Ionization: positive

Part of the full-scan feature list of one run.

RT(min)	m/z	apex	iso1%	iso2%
14.88	470.463	8.6e1	-	-
14.88	604.561	7.5e1	-	-
14.88	746.539	5.4e1	-	-
14.88	463.397	4.9e1	-	-
14.88	439.401	4.5e1	-	-
14.88	499.391	3.7e1	-	-
14.89	284.914	7.7e1	-	-
14.89	632.594	5.7e1	-	-
14.89	537.507	5.6e1	-	-
14.89	460.382	4.7e1	-	-
14.89	591.561	4.5e1	-	-
14.89	414.409	3.9e1	-	-
14.89	662.639	3.7e1	-	-
14.89	674.636	3.3e1	-	-
14.90	503.430	6.7e1	-	-
14.90	394.339	4.6e1	-	-
14.90	589.536	4.3e1	-	-
14.91	507.468	8.4e1	-	-
14.91	450.405	8.3e1	-	-
14.91	535.491	6.8e1	-	-
14.91	563.515	6.7e1	-	-
14.91	503.419	5.5e1	-	-
14.91	609.599	4.5e1	-	-
14.91	401.285	4.2e1	-	-
14.91	513.414	4.1e1	-	-
14.91	659.490	4.1e1	-	-
14.91	149.023	3.6e1	-	-
14.91	447.367	3.5e1	-	-
14.92	538.523	1.1e2	-	-
14.92	456.446	1.1e2	-	-
14.92	440.350	7.3e1	-	-
14.92	549.511	7.2e1	-	-
14.92	514.432	5.5e1	-	-
14.92	539.509	4.6e1	-	-
14.92	686.515	3.3e1	-	-
14.93	644.596	4.8e1	-	-
14.93	660.632	4.8e1	-	-
14.93	142.991	4.2e1	-	-
14.93	570.461	1.2e2	-	-
14.93	507.461	1.0e2	-	-
14.93	424.376	9.3e1	-	-
14.93	505.451	7.2e1	-	-
14.93	408.355	6.7e1	-	-
14.93	396.341	6.7e1	-	-
14.93	526.528	6.0e1	-	-
14.93	434.372	4.4e1	-	-
14.93	441.415	4.1e1	-	-
14.94	469.444	8.1e1	-	-
14.94	439.392	6.3e1	-	-
14.94	448.388	5.4e1	-	-
14.94	636.622	5.0e1	-	-
14.94	656.585	4.4e1	-	-
14.94	471.469	3.4e1	-	-
14.95	582.573	6.3e1	-	-
14.95	531.454	5.3e1	-	-
14.95	527.416	4.9e1	-	-
14.95	443.328	4.2e1	-	-
14.95	619.582	4.2e1	-	-
14.95	286.911	3.9e1	-	-
14.95	420.354	3.8e1	-	-
14.96	462.399	7.9e1	-	-
14.96	455.431	7.4e1	-	-
14.96	547.490	6.1e1	-	-
14.96	591.549	6.0e1	-	-
14.96	145.956	5.2e1	-	-
14.96	659.500	4.6e1	-	-
14.96	241.889	4.4e1	-	-
14.96	601.547	3.8e1	-	-
14.97	648.626	6.1e1	-	-
14.97	644.583	5.6e1	-	-
14.97	525.507	5.4e1	-	-
14.98	284.910	9.2e1	-	-
14.98	603.546	5.7e1	-	-
14.98	449.385	4.7e1	-	-
14.98	411.352	4.5e1	-	-
14.98	599.508	4.2e1	-	-
14.98	619.434	3.4e1	-	-
14.98	564.540	1.3e2	-	-
14.98	502.428	9.7e1	-	-
14.98	410.347	9.5e1	-	-
14.98	158.966	4.5e1	-	-
14.98	447.357	4.4e1	-	-
14.98	555.563	3.5e1	-	-
14.98	670.602	3.4e1	-	-
14.99	658.497	8.9e1	-	-
14.99	512.410	8.4e1	-	-
14.99	540.537	7.8e1	-	-
14.99	426.399	7.8e1	-	-
14.99	465.410	7.6e1	-	-
14.99	453.411	7.3e1	-	-
14.99	596.595	6.3e1	-	-
14.99	527.427	5.9e1	-	-
15.00	632.599	7.7e1	-	-
15.00	422.366	7.0e1	-	-
15.00	428.413	5.8e1	-	-
15.00	486.392	5.6e1	-	-
15.00	500.404	4.5e1	-	-
15.00	141.958	4.4e1	-	-
15.00	461.376	4.4e1	-	-
15.00	489.324	3.4e1	-	-
15.01	450.401	1.0e2	-	-
15.01	481.454	9.6e1	-	-
15.01	514.423	7.0e1	-	-
15.01	676.646	4.2e1	-	-
15.01	357.256	3.4e1	-	-
15.02	467.430	9.9e1	-	-
15.02	574.517	9.6e1	-	-
15.02	380.326	6.0e1	-	-
15.02	559.482	5.3e1	-	-
15.02	716.549	3.7e1	-	-
15.02	224.992	3.3e1	-	-
15.02	446.369	3.3e1	-	-
15.03	477.420	6.9e1	-	-
15.03	543.444	5.1e1	-	-
15.03	589.526	4.5e1	-	-
15.03	678.677	3.7e1	-	-
15.04	608.596	8.6e1	-	-
15.04	582.585	7.0e1	-	-
15.04	571.463	7.0e1	-	-
15.04	626.557	6.3e1	-	-
15.04	439.399	5.2e1	-	-
15.04	487.376	5.0e1	-	-
15.04	672.506	4.9e1	-	-
15.04	437.370	4.8e1	-	-
15.04	475.395	4.4e1	-	-
15.04	394.338	5.1e1	-	-
15.04	441.335	3.4e1	-	-
15.04	291.250	3.3e1	-	-
15.05	622.261	7.0e1	-	-
15.05	605.562	5.6e1	-	-
15.05	760.570	4.0e1	-	-
15.05	658.619	3.6e1	-	-
15.05	682.615	3.5e1	-	-
15.06	505.443	8.7e1	-	-
15.06	463.402	5.7e1	-	-
15.06	541.437	5.0e1	-	-
15.06	555.551	4.1e1	-	-
15.07	580.566	1.2e2	-	-
15.07	614.480	1.1e2	-	-
15.07	622.609	9.6e1	51	-
15.07	636.623	7.6e1	-	-
15.07	527.419	5.9e1	-	-
15.07	662.640	5.6e1	-	-
15.07	286.909	4.3e1	-	-
15.07	174.965	3.5e1	-	-
15.07	368.313	3.4e1	-	-
15.08	442.431	9.2e1	37	-
15.08	600.524	8.5e1	-	-
15.08	525.501	7.2e1	-	-
15.08	443.331	4.6e1	-	-
15.08	629.540	4.2e1	-	-
15.08	541.543	3.9e1	-	-
15.09	566.546	1.4e2	-	-
15.09	493.448	1.2e2	-	-
15.09	424.369	1.1e2	42	-
15.09	579.552	7.5e1	-	-
15.09	477.414	7.2e1	-	-
15.09	609.594	5.7e1	-	-
15.09	485.382	5.4e1	-	-
15.09	554.433	5.1e1	-	-
15.09	313.907	4.5e1	-	-
15.09	440.417	9.7e1	-	-
15.09	451.398	6.6e1	-	-
15.09	408.360	6.5e1	-	-
15.09	428.419	5.5e1	-	-
15.09	631.590	4.3e1	-	-
15.09	114.017	3.8e1	-	-
15.10	462.394	8.9e1	-	-
15.10	620.249	8.0e1	-	-
15.10	500.410	7.0e1	-	-
15.10	607.580	6.6e1	-	-
15.10	514.432	6.4e1	-	-
15.10	656.588	5.2e1	-	-
15.10	633.598	4.9e1	-	-
15.10	676.644	4.8e1	-	-
15.10	616.463	4.5e1	-	-
15.10	582.492	4.4e1	-	-
15.10	613.522	4.1e1	-	-
15.10	652.648	4.0e1	-	-
15.10	804.581	3.6e1	-	-
15.11	634.608	9.2e1	-	-
15.11	545.474	8.0e1	-	-
15.11	529.436	7.4e1	-	-
15.11	553.540	6.8e1	-	-
15.11	423.356	6.2e1	-	-
15.11	617.566	5.1e1	-	-
15.11	677.626	4.6e1	-	-
15.11	398.364	4.0e1	-	-
15.11	703.524	3.9e1	-	-
15.12	424.374	1.1e2	-	-
15.12	565.536	8.9e1	-	-
15.12	512.402	7.6e1	-	-
15.12	572.430	7.3e1	-	-
15.12	554.447	7.2e1	-	-
15.12	445.323	6.7e1	-	-
15.12	517.440	6.6e1	-	-
15.12	605.571	6.4e1	-	-
15.12	408.351	6.1e1	-	-
15.12	503.427	6.0e1	-	-
15.12	286.905	5.7e1	-	-
15.12	489.414	5.5e1	-	-
15.12	672.619	5.4e1	-	-
15.12	585.491	5.3e1	-	-
15.12	460.378	5.0e1	-	-
15.12	241.885	4.2e1	-	-
15.13	456.447	1.2e2	-	-
15.13	483.460	1.1e2	-	-
15.13	654.581	5.7e1	-	-
15.13	428.413	5.5e1	-	-
15.13	674.629	5.4e1	-	-
15.13	401.280	4.8e1	-	-
15.13	660.467	3.6e1	-	-
15.13	395.328	3.4e1	-	-
15.14	592.567	1.3e2	-	-
15.14	465.413	9.9e1	-	-
15.14	483.468	9.1e1	-	-
15.14	454.364	8.2e1	-	-
15.14	571.471	7.1e1	-	-
15.14	270.277	3.5e1	-	-
15.15	540.540	1.0e2	-	-
15.15	584.491	9.4e1	-	-
15.15	634.615	8.5e1	-	-
15.15	471.464	5.7e1	-	-
15.15	447.361	4.6e1	-	-
15.15	569.463	4.3e1	-	-
15.15	446.360	4.1e1	-	-
15.15	718.546	3.4e1	-	-
15.15	394.342	5.8e1	-	-
15.15	612.543	5.7e1	-	-
15.15	494.797	5.6e1	-	-
15.15	688.655	3.9e1	-	-
15.16	453.412	7.6e1	-	-
15.16	455.437	6.0e1	-	-
15.16	790.581	4.2e1	-	-
15.16	459.349	4.1e1	-	-
15.17	556.450	1.1e2	-	-
15.17	491.431	8.0e1	-	-
15.17	474.394	7.4e1	-	-
15.17	575.515	7.4e1	-	-
15.17	335.275	7.2e1	-	-
15.17	245.881	6.3e1	-	-
15.17	489.406	5.6e1	-	-
15.17	503.434	5.4e1	-	-
15.17	663.638	4.7e1	-	-
15.17	156.994	4.7e1	-	-
15.18	600.502	1.2e2	-	-
15.18	620.589	1.1e2	-	-
15.18	581.572	8.0e1	-	-
15.18	462.400	7.9e1	-	-
15.18	423.350	7.4e1	-	-
15.18	477.415	6.9e1	-	-
15.18	644.599	6.7e1	-	-
15.18	379.302	5.3e1	-	-
15.18	515.418	4.7e1	-	-
15.18	473.363	4.4e1	-	-
15.18	381.200	4.2e1	-	-
15.19	608.591	1.3e2	-	-
15.19	605.563	7.7e1	-	-
15.19	640.576	6.1e1	-	-
15.19	409.346	4.1e1	-	-
15.20	505.447	1.1e2	-	-
15.20	624.621	9.0e1	-	-
15.20	436.383	8.5e1	-	-
15.20	573.491	8.3e1	-	-
15.20	579.562	7.9e1	-	-
15.20	577.544	7.6e1	-	-
15.20	664.641	6.4e1	-	-
15.20	716.535	5.7e1	-	-
15.20	587.519	5.4e1	-	-
15.20	380.330	5.3e1	-	-
15.20	659.509	4.8e1	-	-
15.20	409.355	4.8e1	-	-
15.20	256.911	4.0e1	-	-
15.20	458.373	3.7e1	-	-
15.20	592.569	1.4e2	-	-
15.20	547.494	1.1e2	-	-
15.20	616.558	1.0e2	-	-
15.20	589.537	6.6e1	-	-
15.20	487.377	6.2e1	-	-
15.20	439.388	6.0e1	-	-
15.20	421.348	5.9e1	-	-
15.20	460.374	5.8e1	-	-
15.20	394.336	4.6e1	-	-
15.20	282.221	4.0e1	-	-
15.20	553.431	3.5e1	-	-
15.21	526.424	1.2e2	-	-
15.21	540.532	1.2e2	-	-
15.21	622.605	1.2e2	-	-
15.21	551.521	1.1e2	-	-
15.21	568.569	9.6e1	-	-
15.21	595.580	8.4e1	-	-
15.21	642.574	6.8e1	-	-
15.21	485.380	5.7e1	-	-
15.21	487.384	5.4e1	-	-
15.21	641.546	5.1e1	-	-
15.21	568.458	4.3e1	-	-
15.21	137.968	3.3e1	-	-
15.21	400.385	3.3e1	-	-
15.22	531.456	9.7e1	-	-
15.22	422.367	8.5e1	-	-
15.22	617.564	7.6e1	-	-
15.22	486.394	5.6e1	-	-
15.22	616.454	4.8e1	-	-
15.22	657.600	4.1e1	-	-
15.23	530.460	1.5e2	-	-
15.23	141.987	1.4e2	-	-
15.23	519.466	1.1e2	-	-
15.23	512.395	7.6e1	-	-
15.23	609.599	7.4e1	-	-
15.23	472.477	4.7e1	-	-
15.23	611.615	3.9e1	-	-
15.23	338.339	3.6e1	-	-
15.23	702.662	3.5e1	-	-
15.24	606.578	1.5e2	-	-
15.24	481.447	1.3e2	-	-
15.24	612.538	8.3e1	-	-
15.24	434.364	5.8e1	-	-
15.24	453.775	5.2e1	-	-
15.24	703.525	5.0e1	-	-
15.25	509.476	1.4e2	-	-
15.25	556.462	1.4e2	-	-
15.25	396.334	9.0e1	-	-
15.25	656.577	7.3e1	-	-
15.25	621.595	7.2e1	-	-
15.25	449.377	7.1e1	-	-
15.25	463.392	6.6e1	-	-
15.25	111.326	4.7e1	-	-
15.25	383.219	4.5e1	-	-
15.25	224.990	3.8e1	-	-
15.25	678.234	3.5e1	-	-
15.25	660.470	3.4e1	-	-
15.26	542.445	1.2e2	-	-
15.26	658.499	1.1e2	-	-
15.26	596.502	5.3e1	-	-
15.26	572.503	1.3e2	-	-
15.26	511.489	1.2e2	-	-
15.26	476.412	1.1e2	-	-
15.26	498.394	1.0e2	-	-
15.26	598.501	9.8e1	-	-
15.26	455.440	6.4e1	-	-
15.26	366.312	6.2e1	-	-
15.26	447.349	5.3e1	-	-
15.26	601.536	5.2e1	-	-
15.26	411.359	5.1e1	-	-
15.26	461.380	5.1e1	-	-
15.26	158.966	4.9e1	-	-
15.26	677.665	3.7e1	-	-
15.27	223.989	1.4e2	-	-
15.27	243.885	1.3e2	23	-
15.27	112.520	1.2e2	-	-
15.27	284.909	1.1e2	-	-
15.27	646.607	1.0e2	-	-
15.27	469.447	9.9e1	-	-
15.27	545.474	9.7e1	-	-
15.27	633.585	6.9e1	-	-
15.27	475.387	6.9e1	-	-
15.27	572.426	6.5e1	-	-
15.27	555.440	6.0e1	-	-
15.27	790.562	5.8e1	-	-
15.27	471.463	5.6e1	-	-
15.27	103.958	3.6e1	-	-
15.28	497.477	1.4e2	-	-
15.28	440.354	1.2e2	-	-
15.28	502.430	1.2e2	-	-
15.28	465.403	9.1e1	-	-
15.28	455.424	8.4e1	-	-
15.28	141.962	8.1e1	-	-
15.28	644.590	8.1e1	-	-
15.28	603.555	6.8e1	-	-
15.28	486.487	5.2e1	-	-
15.28	501.406	5.1e1	-	-
15.28	458.462	4.7e1	-	-
15.28	419.325	4.0e1	-	-
15.28	659.624	3.9e1	-	-
15.29	610.602	1.1e2	-	-
15.29	489.415	5.1e1	-	-
15.29	666.660	4.4e1	-	-
15.30	594.576	1.5e2	-	-
15.30	438.392	1.3e2	-	-
15.30	587.517	6.7e1	-	-
15.30	658.612	6.1e1	-	-
15.30	539.140	6.0e1	-	-
15.30	616.455	5.4e1	-	-
15.30	494.805	5.4e1	-	-
15.30	428.410	5.4e1	-	-
15.30	682.602	5.3e1	-	-
15.30	427.389	4.9e1	-	-
15.30	113.968	3.6e1	-	-
15.30	414.404	3.4e1	-	-
15.31	634.606	1.2e2	-	-
15.31	630.583	9.6e1	-	-
15.31	115.968	7.7e1	-	-
15.31	145.957	7.4e1	-	-
15.31	513.509	6.9e1	-	-
15.31	664.647	6.8e1	46	-
15.31	165.993	5.9e1	-	-
15.31	575.090	5.8e1	-	-
15.31	421.342	5.6e1	-	-
15.31	101.011	5.3e1	-	-
15.31	391.285	4.8e1	-	-
